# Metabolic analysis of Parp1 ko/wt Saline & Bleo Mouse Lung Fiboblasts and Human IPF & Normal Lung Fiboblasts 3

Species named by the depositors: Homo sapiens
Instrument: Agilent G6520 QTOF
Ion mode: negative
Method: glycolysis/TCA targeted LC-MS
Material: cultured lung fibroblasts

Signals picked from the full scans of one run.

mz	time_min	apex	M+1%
663.517	2.02	1.8e3	-
241.057	2.02	1.2e3	-
717.548	2.04	3.4e3	-
744.556	2.04	3.4e3	58
736.521	2.04	3.3e3	-
632.493	2.04	2.4e3	-
735.537	2.04	1.8e3	-
674.504	2.06	2.8e3	-
713.569	2.06	1.8e3	-
720.515	2.06	1.6e3	-
562.516	2.06	1.6e3	-
626.709	2.06	1.6e3	-
721.507	2.06	1.2e3	-
634.448	2.06	1.1e3	-
585.506	2.06	8.5e2	-
786.606	2.07	3.1e3	76
857.677	2.07	2.3e3	56
535.491	2.07	1.9e3	-
669.566	2.07	1.9e3	-
859.687	2.07	1.8e3	-
818.304	2.07	1.5e3	-
886.694	2.07	1.4e3	-
757.595	2.07	1.3e3	-
166.041	2.07	1.1e3	-
614.532	2.09	3.2e3	42
815.616	2.09	3.0e3	-
688.562	2.09	2.8e3	-
856.676	2.09	2.5e3	-
613.527	2.09	2.4e3	-
639.541	2.09	2.3e3	-
386.325	2.09	2.0e3	-
593.567	2.09	1.7e3	-
741.529	2.09	1.7e3	-
832.612	2.09	1.7e3	-
635.609	2.09	1.3e3	-
697.618	2.09	1.2e3	-
880.629	2.09	9.2e2	-
978.974	2.09	7.7e2	-
299.009	2.09	7.7e2	-
711.646	2.11	3.4e3	-
662.613	2.11	2.9e3	-
358.294	2.11	2.8e3	-
638.575	2.11	2.8e3	-
773.539	2.11	2.8e3	-
418.322	2.11	2.7e3	-
565.537	2.11	2.5e3	46
734.540	2.11	2.5e3	-
665.590	2.11	2.4e3	-
695.310	2.11	2.3e3	-
590.538	2.11	2.1e3	-
712.623	2.11	1.9e3	-
640.545	2.11	1.8e3	-
834.604	2.11	1.7e3	50
798.639	2.11	1.7e3	-
568.509	2.11	1.6e3	-
860.679	2.11	1.5e3	58
636.573	2.11	1.5e3	-
280.246	2.11	1.4e3	-
829.649	2.11	1.3e3	-
329.248	2.11	1.2e3	-
713.641	2.11	1.2e3	-
781.593	2.11	1.1e3	-
831.633	2.11	1.0e3	-
709.924	2.11	1.0e3	-
312.290	2.11	7.8e2	-
783.650	2.12	3.4e3	56
660.540	2.12	3.2e3	-
690.579	2.12	2.7e3	64
736.672	2.12	2.2e3	-
667.591	2.12	1.9e3	-
554.511	2.12	1.9e3	36
671.579	2.12	1.8e3	-
896.643	2.12	1.7e3	-
562.518	2.12	1.7e3	-
626.702	2.12	1.5e3	-
384.308	2.12	1.4e3	-
756.596	2.12	1.4e3	-
360.306	2.12	1.2e3	-
558.462	2.12	8.6e2	-
493.351	2.12	8.1e2	-
617.488	2.12	8.1e2	-
632.593	2.14	2.5e3	-
633.446	2.14	2.3e3	-
697.505	2.14	2.0e3	-
671.479	2.14	1.9e3	-
441.311	2.14	1.7e3	-
443.337	2.14	1.2e3	-
515.348	2.14	1.1e3	-
401.327	2.14	9.9e2	-
619.421	2.14	9.2e2	-
862.619	2.14	9.0e2	-
661.509	2.16	2.6e3	-
430.373	2.16	2.4e3	-
643.563	2.16	1.8e3	-
541.368	2.16	1.7e3	-
641.535	2.16	1.4e3	-
329.244	2.16	1.4e3	-
781.581	2.16	1.1e3	-
591.540	2.16	1.1e3	-
887.695	2.16	1.0e3	-
799.644	2.16	9.2e2	-
401.317	2.16	9.0e2	-
475.341	2.16	8.9e2	-
359.298	2.16	8.6e2	-
824.595	2.17	3.4e3	-
642.572	2.17	3.4e3	-
553.505	2.17	1.6e3	-
211.100	2.17	1.6e3	-
663.633	2.17	1.5e3	-
60.017	2.17	1.3e3	-
696.311	2.17	1.2e3	-
134.049	2.17	1.1e3	-
491.345	2.17	1.1e3	-
580.523	2.17	8.3e2	-
688.568	2.19	2.6e3	-
1176.233	2.19	2.4e3	41
391.265	2.19	2.3e3	-
331.262	2.19	1.6e3	-
459.322	2.19	7.3e2	-
602.493	2.21	2.8e3	-
269.246	2.21	1.0e3	-
531.315	2.21	9.9e2	-
284.266	2.22	3.2e3	-
336.326	2.22	2.0e3	-
636.464	2.22	1.9e3	-
681.806	2.22	1.2e3	-
615.522	2.22	1.0e3	-
305.020	2.22	8.5e2	-
665.612	2.24	2.5e3	-
638.576	2.24	2.2e3	-
327.231	2.24	1.7e3	-
607.424	2.24	1.6e3	-
579.347	2.24	1.2e3	-
633.598	2.24	1.1e3	-
634.448	2.24	7.6e2	-
634.610	2.26	2.4e3	-
662.630	2.26	2.4e3	-
674.511	2.26	2.3e3	-
304.235	2.26	2.3e3	-
280.239	2.26	1.5e3	-
298.273	2.26	1.2e3	-
737.670	2.26	1.2e3	-
829.660	2.26	1.1e3	-
257.239	2.26	9.7e2	-
493.351	2.26	7.8e2	-
407.239	2.26	7.7e2	-
621.598	2.27	3.4e3	-
806.621	2.27	3.2e3	-
239.157	2.27	2.6e3	-
619.584	2.27	2.4e3	-
309.222	2.27	2.3e3	-
383.221	2.27	2.2e3	-
733.607	2.27	2.2e3	-
440.306	2.27	2.0e3	-
445.360	2.27	1.9e3	-
541.364	2.27	1.8e3	-
671.470	2.27	1.5e3	-
136.040	2.27	1.5e3	-
669.562	2.27	1.4e3	-
435.273	2.27	1.1e3	-
553.331	2.27	8.9e2	-
602.342	2.29	2.9e3	42
735.662	2.29	2.6e3	-
443.244	2.29	2.6e3	30
665.603	2.29	2.3e3	-
227.201	2.29	2.3e3	-
305.246	2.29	2.1e3	-
590.545	2.29	1.9e3	-
797.635	2.29	1.7e3	-
299.181	2.29	1.6e3	-
626.343	2.29	1.4e3	-
268.117	2.29	1.4e3	-
832.621	2.29	1.3e3	-
305.016	2.29	1.2e3	-
388.282	2.29	1.1e3	-
254.222	2.29	9.8e2	-
192.067	2.29	9.5e2	-
181.072	2.29	8.6e2	-
373.294	2.31	2.4e3	34
443.335	2.31	1.1e3	-
697.623	2.31	1.1e3	-
217.011	2.32	2.4e3	-
185.111	2.32	2.3e3	-
211.096	2.34	1.9e3	-
691.589	2.34	1.3e3	-
554.504	2.34	1.2e3	-
163.062	2.34	1.1e3	-
604.348	2.34	1.0e3	-
89.024	2.36	1.2e3	-
227.071	2.36	8.9e2	-
405.227	2.37	2.6e3	-
175.041	2.37	2.3e3	-
356.101	2.37	1.3e3	-
135.045	2.37	1.1e3	-
113.021	2.37	1.1e3	-
225.025	2.37	1.0e3	-
296.081	2.37	9.8e2	-
134.046	2.39	2.9e3	-
91.022	2.39	2.1e3	-
297.047	2.39	1.9e3	-
